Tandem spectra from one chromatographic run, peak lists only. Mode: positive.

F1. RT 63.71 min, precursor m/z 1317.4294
495.352,30.5%
547.349,19.0%
555.502,9.5%
556.606,14.9%
637.792,17.3%
639.510,20.9%
756.796,15.0%
770.857,24.5%
778.410,36.1%
852.653,21.9%
871.612,18.8%
953.862,18.8%
1047.880,20.4%
1071.961,37.7%
1087.953,16.4%
1120.402,17.5%
1126.296,43.4%
1154.958,20.8%
1177.212,10.4%
1218.804,48.5%
1230.826,38.0%
1232.673,17.7%
1247.249,27.5%
1258.503,37.2%
1260.150,43.4%
1260.786,8.0%
1274.307,36.7%
1284.153,20.4%
1286.004,10.9%
1300.239,100.0%
1301.268,9.0%

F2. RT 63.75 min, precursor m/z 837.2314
146.981,14.0%
149.044,21.4%
151.041,8.7%
184.072,11.6%
221.083,19.7%
222.084,12.6%
223.079,17.5%
225.041,8.6%
239.094,10.5%
241.090,6.9%
281.050,13.3%
282.050,11.2%
283.047,15.6%
284.047,7.0%
287.005,8.9%
299.060,16.0%
300.060,12.6%
301.057,19.4%
302.058,10.6%
343.013,7.1%
355.068,30.1%
356.069,34.5%
357.066,62.7%
358.066,50.8%
359.063,26.5%
360.060,11.1%
361.024,12.6%
362.023,7.2%
417.032,14.1%
418.033,11.0%
652.596,12.4%
653.600,100.0%
654.609,35.4%
776.583,7.7%
777.592,94.2%
778.602,45.5%

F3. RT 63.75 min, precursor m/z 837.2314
267.011,3.9%
268.012,3.4%
269.077,6.6%
281.037,7.5%
282.078,7.1%
283.065,13.8%
284.124,4.9%
285.042,2.7%
343.060,2.7%
355.092,20.0%
356.092,30.0%
357.089,49.1%
358.091,37.1%
359.071,19.3%
360.163,7.7%
420.283,2.9%
430.125,2.7%
431.133,6.5%
432.151,5.4%
433.114,4.3%
505.168,6.2%
506.199,11.2%
507.147,6.3%
508.145,4.9%
580.167,2.6%
581.152,2.6%
582.294,2.3%
651.703,9.9%
652.622,5.9%
653.730,4.2%
654.757,3.4%
776.773,7.8%
777.681,100.0%
778.687,65.4%
819.110,3.8%
820.230,4.5%

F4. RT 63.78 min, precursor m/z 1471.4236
444.961,3.9%
505.216,4.4%
599.592,5.5%
744.679,13.3%
826.931,9.5%
847.560,5.4%
849.462,11.2%
855.605,24.1%
873.616,100.0%
875.657,20.2%
881.758,6.5%
896.660,16.0%
897.865,4.6%
899.792,30.4%
1415.906,12.9%
1436.285,15.0%
1454.247,10.1%

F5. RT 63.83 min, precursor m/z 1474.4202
295.024,2.4%
320.309,4.6%
365.388,2.1%
371.195,2.3%
503.444,5.1%
575.568,5.1%
599.557,22.7%
601.441,47.5%
602.816,5.0%
873.480,100.0%
874.578,18.1%
875.681,68.0%
876.676,7.3%
899.757,2.2%
901.608,9.7%
994.610,7.2%
1409.888,7.4%

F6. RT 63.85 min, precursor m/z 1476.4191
599.634,30.5%
600.557,44.1%
601.749,23.2%
602.701,14.7%
603.718,5.8%
604.502,8.4%
627.212,2.8%
629.728,5.6%
804.678,2.0%
831.218,2.6%
849.635,6.2%
856.098,3.6%
857.616,8.6%
858.686,5.3%
859.590,5.1%
873.733,40.6%
874.569,77.1%
875.586,100.0%
876.617,60.0%
877.672,42.7%
898.451,4.9%
899.429,3.8%
900.648,6.6%
903.810,7.6%

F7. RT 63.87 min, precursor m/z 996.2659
207.047,2.5%
208.004,2.1%
236.995,100.0%
237.988,31.0%
281.104,7.6%
282.091,3.4%
311.025,14.3%
312.081,5.5%
341.103,3.8%
341.986,2.5%
355.109,9.4%
356.092,3.2%
371.027,7.2%
372.174,7.7%
385.207,5.0%
386.090,4.8%
429.187,4.1%
430.101,2.7%
445.106,5.2%
446.106,3.6%
459.138,2.5%
460.220,3.3%
503.080,3.4%
504.275,7.5%
519.081,2.0%
520.180,2.9%
533.170,2.4%
534.207,3.3%
607.274,2.1%
608.184,3.4%
681.297,2.3%
682.264,5.7%
835.770,9.5%
965.420,3.9%
979.008,5.7%
980.086,5.0%

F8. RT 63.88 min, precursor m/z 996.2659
206.982,5.9%
237.028,100.0%
266.929,3.8%
281.084,6.8%
311.095,18.2%
341.067,6.4%
355.044,18.0%
371.203,12.6%
385.156,5.2%
429.130,7.8%
445.162,7.5%
459.218,5.8%
503.174,8.3%
519.095,3.5%
533.273,5.9%
607.261,7.5%
681.324,5.1%
978.224,3.7%

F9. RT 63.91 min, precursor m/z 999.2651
157.059,2.0%
223.062,4.0%
225.041,2.2%
237.078,100.0%
238.078,39.5%
239.074,26.1%
240.073,3.4%
311.094,3.8%
356.065,2.4%
449.858,2.4%
676.501,2.2%
803.895,2.0%
835.221,2.2%

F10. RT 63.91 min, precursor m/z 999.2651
207.014,4.9%
237.069,100.0%
238.052,46.9%
239.067,26.9%
240.119,5.7%
281.107,4.0%
311.119,12.4%
312.118,7.3%
313.150,4.1%
341.145,6.1%
355.140,7.4%
356.095,5.5%
357.115,7.9%
371.297,8.8%
372.166,5.4%
373.179,4.9%
389.432,3.5%
430.249,4.8%
431.192,4.9%
446.263,6.0%
447.268,5.5%
459.320,3.5%
460.256,5.7%
461.228,4.2%
462.109,4.8%
534.281,3.3%
535.374,3.5%
607.357,3.9%
609.242,3.8%
684.317,3.6%
835.973,5.2%
836.809,10.2%
837.838,6.6%
939.157,3.4%
981.092,10.3%
981.942,6.8%

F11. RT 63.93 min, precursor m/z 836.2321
146.981,14.2%
149.044,10.5%
151.041,3.5%
184.072,5.8%
207.997,2.8%
221.083,9.9%
222.084,4.4%
223.080,5.0%
225.041,4.0%
227.038,2.2%
239.094,4.2%
281.049,5.6%
282.051,3.0%
283.047,6.0%
285.008,3.1%
286.007,2.9%
287.005,4.6%
299.060,7.3%
300.061,4.7%
301.057,7.5%
302.058,2.5%
343.014,2.7%
355.068,11.3%
356.069,10.6%
357.066,20.8%
358.066,7.6%
359.060,4.9%
360.027,3.0%
361.024,5.4%
417.031,4.2%
652.596,100.0%
653.601,33.2%
776.588,31.7%
777.589,11.5%

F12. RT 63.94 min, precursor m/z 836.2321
280.989,3.3%
282.019,3.1%
283.002,3.9%
355.050,12.7%
356.083,12.2%
357.049,21.3%
358.051,7.7%
359.051,5.3%
505.190,3.0%
506.104,2.7%
507.216,2.3%
651.583,10.1%
652.652,4.6%
653.611,2.5%
776.706,100.0%
777.643,47.5%

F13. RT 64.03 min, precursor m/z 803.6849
183.997,100.0%
185.000,21.0%
185.987,7.9%
661.645,4.1%
662.672,50.0%
679.606,3.1%
743.541,2.2%
744.710,3.0%
747.278,11.5%
748.284,5.4%
759.689,8.3%
760.673,11.3%
785.020,13.0%
785.816,24.5%

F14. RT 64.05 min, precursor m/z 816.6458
184.053,100.0%
185.002,11.3%
757.701,2.7%
798.830,4.9%
799.840,4.1%

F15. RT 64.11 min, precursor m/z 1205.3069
267.973,8.4%
285.288,6.8%
324.970,12.1%
342.029,20.1%
355.024,52.5%
356.073,24.8%
371.066,48.8%
414.867,11.8%
429.106,100.0%
430.207,29.8%
445.205,30.9%
446.284,23.6%
492.762,7.3%
503.460,31.1%
504.203,9.9%
520.099,8.9%
579.548,7.0%
668.208,9.6%
740.786,7.3%
798.834,17.1%
824.754,12.1%
833.353,6.8%
837.521,17.3%
856.001,11.1%
897.855,11.7%
950.694,12.2%
962.362,21.1%
965.290,13.7%
1020.064,16.0%
1060.050,23.1%
1087.914,9.0%
1093.201,8.8%
1115.228,7.6%
1169.029,15.8%
1177.299,12.9%
1187.176,48.5%

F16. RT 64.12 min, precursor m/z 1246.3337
309.320,7.8%
478.816,11.4%
565.292,7.9%
576.114,22.9%
607.675,5.5%
684.522,10.7%
783.480,6.0%
809.710,13.9%
814.866,13.0%
840.699,13.3%
854.981,14.0%
856.165,11.1%
934.031,19.4%
954.191,10.3%
975.642,12.6%
981.144,7.4%
1030.455,4.2%
1032.880,8.7%
1036.912,7.4%
1042.050,6.1%
1068.059,17.2%
1085.770,20.3%
1095.894,21.4%
1112.577,21.2%
1137.423,9.6%
1147.186,9.4%
1165.416,13.5%
1168.264,13.3%
1185.987,12.8%
1190.300,14.1%
1228.178,100.0%
1229.427,69.6%

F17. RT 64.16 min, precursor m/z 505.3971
137.168,4.2%
193.138,4.8%
281.015,9.9%
281.995,9.1%
283.073,17.3%
299.188,4.9%
301.262,5.4%
311.093,3.8%
333.325,5.9%
343.162,4.0%
346.219,3.6%
363.280,3.9%
375.360,4.5%
379.221,4.0%
393.323,5.5%
401.365,8.4%
403.433,6.7%
413.463,5.1%
417.207,17.6%
431.363,5.4%
442.373,7.0%
443.441,6.1%
445.396,22.8%
446.778,3.7%
447.440,21.0%
459.474,6.4%
460.414,30.2%
463.534,5.1%
473.403,4.2%
475.716,5.9%
486.518,7.3%
487.515,100.0%
488.439,22.6%
489.508,6.7%
496.297,6.2%
497.166,5.1%

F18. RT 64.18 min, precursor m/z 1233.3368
280.994,18.8%
309.145,30.4%
326.800,59.1%
356.127,17.3%
371.123,29.3%
445.260,51.2%
446.076,37.8%
452.330,18.5%
592.664,16.3%
626.581,14.3%
634.161,18.0%
701.651,35.5%
702.512,20.5%
711.823,26.7%
728.862,21.2%
812.701,23.9%
876.444,27.1%
896.092,15.2%
901.111,27.0%
915.848,40.0%
920.861,18.2%
939.185,31.6%
946.741,29.2%
969.127,26.0%
1040.863,14.1%
1092.218,33.7%
1101.259,24.1%
1127.000,37.8%
1137.542,15.5%
1147.863,71.7%
1171.454,42.6%
1173.160,15.1%
1175.075,28.5%
1200.799,19.1%
1215.251,100.0%
1216.580,60.1%

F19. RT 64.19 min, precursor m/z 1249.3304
299.243,19.1%
313.095,18.0%
507.368,22.3%
602.974,10.5%
613.852,24.6%
620.881,9.4%
634.568,27.9%
758.769,10.9%
771.627,15.9%
845.690,6.2%
857.714,18.6%
868.101,15.8%
869.484,14.8%
891.531,17.1%
895.493,24.7%
898.787,16.8%
927.066,10.7%
965.614,10.2%
985.906,4.2%
993.457,7.2%
998.886,26.6%
1020.475,24.8%
1029.541,21.5%
1061.217,28.4%
1108.062,60.3%
1131.804,20.1%
1164.416,14.0%
1165.268,14.0%
1189.462,28.7%
1213.289,8.3%
1219.653,21.2%
1231.076,100.0%
1232.136,35.1%

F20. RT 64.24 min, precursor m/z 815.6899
184.040,100.0%
184.966,12.7%
630.625,7.0%
755.707,2.1%
796.889,5.9%
797.790,16.3%

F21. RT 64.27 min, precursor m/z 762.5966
184.042,100.0%
185.067,4.1%
577.626,10.6%
607.512,2.9%
621.673,5.6%
663.496,28.3%
717.786,2.7%
744.772,3.8%
745.694,3.6%

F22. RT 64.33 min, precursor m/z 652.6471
297.317,7.8%
311.329,8.6%
589.655,5.8%
592.431,2.4%
607.651,9.4%
616.682,4.3%
617.621,3.6%
634.716,100.0%
635.540,8.9%

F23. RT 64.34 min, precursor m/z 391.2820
113.107,29.2%
148.954,100.0%
166.986,22.6%
261.087,17.2%
279.127,96.8%
373.370,8.9%

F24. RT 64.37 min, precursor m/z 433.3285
85.080,29.8%
99.088,16.1%
127.080,55.2%
141.063,63.9%
148.969,18.6%
166.903,2.7%
209.012,3.9%
210.894,6.1%
273.822,3.7%
275.132,98.6%
287.804,2.2%
289.119,100.0%
293.143,28.2%
307.180,26.4%
319.034,4.9%
320.927,45.6%
322.019,2.4%
322.903,35.7%
343.008,2.5%
345.169,6.6%
373.407,2.4%
375.333,2.8%
388.290,2.8%
414.486,4.6%
415.378,24.3%
416.316,5.2%

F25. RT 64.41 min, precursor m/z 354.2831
103.080,100.0%
175.039,69.2%
266.961,3.8%
336.338,6.8%
337.203,31.0%

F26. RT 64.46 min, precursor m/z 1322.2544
424.439,3.7%
450.686,5.4%
475.283,6.0%
577.336,4.1%
614.900,9.3%
672.672,100.0%
673.746,3.9%
767.687,4.0%
807.540,5.3%
845.955,6.9%
855.899,4.1%
877.063,4.1%
963.826,5.5%
1019.943,3.8%
1038.911,4.2%
1039.586,6.2%
1066.806,3.9%
1069.586,4.2%
1081.316,6.0%
1105.088,4.1%
1119.160,5.4%
1123.165,6.0%
1146.995,3.8%
1148.549,5.1%
1185.966,4.0%
1217.992,8.8%
1234.268,6.1%
1234.999,9.9%
1239.108,5.1%
1261.844,11.6%
1262.712,14.0%
1278.135,10.1%
1286.287,6.6%
1288.203,5.9%
1292.772,9.5%
1304.262,29.0%

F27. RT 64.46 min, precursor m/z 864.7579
109.100,2.5%
120.966,2.8%
125.000,2.5%
146.981,74.6%
184.072,100.0%
207.997,12.0%
467.261,2.0%
659.594,35.2%
679.555,4.3%
681.573,56.8%
805.562,12.1%

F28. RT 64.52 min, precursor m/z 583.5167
159.108,4.1%
175.184,3.4%
177.147,4.0%
189.088,4.5%
197.177,3.6%
267.180,57.1%
268.105,3.3%
269.279,4.3%
279.285,5.4%
285.169,100.0%
295.307,3.8%
299.254,5.0%
327.177,47.6%
337.250,3.9%
345.392,3.3%
367.189,3.5%
413.239,4.2%
438.698,3.1%
439.397,3.9%
444.058,4.5%
449.356,3.3%
451.313,8.9%
481.408,4.3%
495.339,6.1%
507.382,4.2%
509.458,6.4%
520.606,9.4%
523.519,29.5%
525.527,6.7%
527.441,7.1%
537.707,6.6%
538.589,5.2%
541.576,5.9%
565.479,35.9%
566.510,17.4%
574.627,4.7%

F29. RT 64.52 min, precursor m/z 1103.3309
149.043,2.0%
163.059,4.8%
223.062,6.4%
225.042,2.1%
237.078,100.0%
238.078,32.9%
239.074,20.0%
240.077,3.1%
311.096,4.1%
312.096,2.5%
313.092,2.1%

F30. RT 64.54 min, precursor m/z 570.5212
177.162,5.6%
239.248,8.2%
265.223,5.1%
267.193,9.2%
268.304,5.2%
283.239,8.1%
296.256,5.5%
302.022,5.3%
311.323,5.2%
340.229,5.1%
368.295,6.8%
371.317,9.9%
397.387,5.2%
422.431,4.6%
447.389,5.5%
449.506,8.2%
468.412,5.8%
473.319,11.0%
483.396,10.6%
485.337,6.1%
489.518,14.3%
493.533,5.1%
497.350,4.7%
507.409,37.1%
509.577,5.9%
510.332,6.0%
511.456,9.0%
512.539,11.7%
514.206,6.0%
518.573,4.7%
525.481,27.2%
526.198,5.4%
534.685,6.4%
535.499,9.4%
552.550,65.1%
553.538,100.0%

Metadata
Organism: Mus musculus
Instrument: LTQ Orbitrap Velos Pro
Method: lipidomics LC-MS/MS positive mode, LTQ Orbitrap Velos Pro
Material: lung
Time: 1 days
Title: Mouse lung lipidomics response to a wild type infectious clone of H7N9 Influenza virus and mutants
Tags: omics, lipidomics, H7N9
MassIVE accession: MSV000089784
